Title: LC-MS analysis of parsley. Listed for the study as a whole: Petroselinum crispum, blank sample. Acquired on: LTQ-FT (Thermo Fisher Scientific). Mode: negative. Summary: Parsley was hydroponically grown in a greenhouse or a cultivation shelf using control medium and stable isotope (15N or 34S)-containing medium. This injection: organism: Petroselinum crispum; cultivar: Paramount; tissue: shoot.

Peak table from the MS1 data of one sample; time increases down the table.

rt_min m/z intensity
45.48 520.0910 2.4e4
45.51 614.1865 5.7e4
45.51 610.5704 5.1e4
45.51 1315.6757 3.8e4
45.51 368.5170 2.7e4
45.51 1191.2831 2.6e4
45.51 449.9441 2.1e4
45.55 677.0279 6.3e4
45.55 690.9179 4.1e4
45.55 482.1040 3.9e4
45.55 699.1674 3.8e4
45.55 1127.2184 3.7e4
45.55 669.2396 3.4e4
45.55 1038.3567 2.8e4
45.55 1023.2648 2.8e4
45.55 552.7428 2.6e4
45.55 1261.5161 2.3e4
45.55 451.0728 2.2e4
45.55 749.4296 2.0e4
45.58 519.2149 7.8e4
45.58 562.0761 7.2e4
45.58 509.2240 5.6e4
45.58 949.2271 4.8e4
45.58 502.4880 2.6e4
45.58 845.6898 2.6e4
45.61 847.2211 8.2e4
45.61 516.9759 7.7e4
45.61 560.3247 6.3e4
45.61 667.1514 4.9e4
45.61 465.1980 4.3e4
45.61 1190.2847 3.7e4
45.61 480.4937 3.0e4
45.61 516.2338 2.2e4
45.61 855.2869 2.0e4
45.65 964.8370 9.4e4
45.65 453.1978 4.2e4
45.65 966.1331 3.6e4
45.65 559.4531 3.2e4
45.65 519.5899 3.2e4
45.65 609.1594 3.2e4
45.65 562.5157 2.9e4
45.65 960.9698 2.4e4
45.65 480.8149 2.3e4
45.65 517.5962 2.2e4
45.68 1037.3525 5.7e4
45.68 675.7558 5.0e4
45.68 1348.9406 4.4e4
45.68 563.1289 4.3e4
45.68 1053.3012 4.1e4
45.68 415.1973 3.2e4
45.68 841.4069 2.6e4
45.72 341.1241 8.1e4
45.72 769.2559 7.3e4
45.72 843.2941 6.8e4
45.72 1051.3325 4.3e4
45.72 614.1560 3.7e4
45.72 610.1368 3.6e4
45.72 905.2740 3.6e4
45.72 844.4279 2.3e4
45.72 481.7809 2.3e4
45.72 516.7283 2.1e4
45.76 1059.2836 8.8e4
45.76 911.2530 5.1e4
45.76 1173.3640 5.0e4
45.76 1341.3560 4.0e4
45.76 690.9445 3.8e4
45.76 487.1822 2.5e4
45.80 831.2937 9.1e4
45.80 609.2185 3.4e4
45.80 713.2610 2.5e4
45.80 607.2037 2.4e4
45.80 801.2838 2.2e4
45.83 489.1979 7.5e4
45.83 427.1247 5.3e4
45.87 1161.3311 9.4e4
45.87 971.3430 3.8e4
45.87 1219.3956 3.2e4
45.87 1125.3995 2.7e4
45.87 871.3251 2.5e4
45.91 897.2683 5.4e4
45.91 1261.4175 4.2e4
45.91 611.1980 3.6e4
45.91 827.2049 3.5e4
45.91 1025.3157 3.1e4
45.91 999.2422 2.9e4
45.91 983.3440 2.8e4
45.91 513.2555 2.7e4
45.91 727.3748 2.1e4
45.95 851.2263 3.9e4
45.95 901.2057 3.7e4
45.95 499.2189 3.2e4
45.95 847.2342 2.2e4
45.95 801.2248 2.0e4
45.97 769.3867 7.9e4
46.01 591.2660 9.6e4
46.01 899.2846 7.2e4
46.01 767.3709 6.3e4
46.01 781.1834 4.1e4
46.01 1142.2981 4.1e4
46.01 803.2621 2.9e4
46.03 860.2205 8.5e4
46.03 939.2783 3.3e4
46.03 367.1035 3.1e4
46.03 511.2398 2.1e4
46.07 881.2364 9.3e4
46.07 543.1724 9.1e4
46.07 695.2496 6.7e4
46.07 1157.8038 3.4e4
46.07 696.2684 2.8e4
46.07 593.2086 2.3e4
46.11 1021.2847 1.2e5
46.11 1137.3340 3.3e4
46.11 853.3722 2.6e4
46.14 1291.4274 4.9e4
46.14 1005.2532 4.3e4
46.18 1172.3076 3.5e4
46.18 1223.2889 3.3e4
46.18 690.9454 2.1e4
46.21 1095.3220 4.4e4
46.25 697.3650 6.2e4
46.25 605.1880 3.8e4
46.29 933.2677 6.0e4
46.33 695.3494 5.0e4
46.33 901.2059 5.0e4
46.33 455.2135 3.7e4
46.33 979.3109 2.5e4
46.33 409.2078 2.2e4
46.33 623.3282 2.2e4
46.33 453.1977 2.2e4
46.36 489.1978 6.3e4
46.36 699.3809 2.1e4
46.39 665.1356 4.0e4
46.39 695.1461 4.0e4
46.39 325.0388 3.6e4
46.39 811.1939 3.5e4
46.39 949.2628 3.2e4
46.39 1083.3584 2.3e4
46.46 979.2744 6.7e4
46.46 1289.3070 2.9e4
46.50 919.1985 1.1e5
46.50 1009.3210 1.1e5
46.50 1172.8100 2.0e4
46.53 1187.2649 7.7e4
46.53 565.3232 5.4e4
46.53 614.1573 3.5e4
46.53 987.3374 3.1e4
46.53 1233.2325 2.2e4
46.57 841.4083 5.7e4
46.57 1223.2884 5.1e4
46.57 629.1279 4.2e4
46.57 1251.3045 2.7e4
46.57 1012.3406 2.2e4
46.60 656.1464 1.1e5
46.60 1484.3924 5.1e4
46.60 607.3338 4.6e4
46.60 657.1412 3.1e4
46.60 1201.4952 2.5e4
46.64 1067.3644 3.8e4
46.64 614.1657 3.7e4
46.64 690.9295 3.6e4
46.64 639.1363 3.4e4
46.64 552.7455 3.3e4
46.64 789.6307 2.6e4
46.64 1188.2393 2.3e4
46.67 459.2233 4.3e4
46.67 593.1380 3.6e4
46.67 455.2134 3.0e4
46.67 985.3209 2.8e4
46.67 475.2186 2.3e4
46.71 1207.3750 4.2e4
46.71 567.3389 3.5e4
46.71 1041.2549 3.2e4
46.71 633.1825 3.0e4
46.74 877.4079 1.0e5
46.74 491.2135 9.8e4
46.74 417.2131 9.5e4
46.74 1085.3742 7.9e4
46.74 911.4139 5.0e4
46.74 697.3649 3.9e4
46.74 930.4276 3.1e4
46.74 783.3661 2.4e4
46.74 789.6539 2.1e4
46.77 1127.2552 6.5e4
46.77 1061.3749 3.4e4
46.77 835.3611 2.8e4
46.77 837.3772 2.3e4
46.77 887.4145 2.2e4
46.81 1011.3375 4.1e4
46.81 571.2612 3.8e4
46.81 927.4089 3.4e4
46.81 1069.2854 2.9e4
46.81 690.9479 2.7e4
46.81 533.1875 2.1e4
46.85 855.3874 8.8e4
46.85 533.0937 7.5e4
46.85 519.2084 3.9e4
46.85 1069.3429 3.0e4
46.85 453.1977 2.2e4
46.88 489.1039 3.5e4
46.88 791.2769 2.8e4
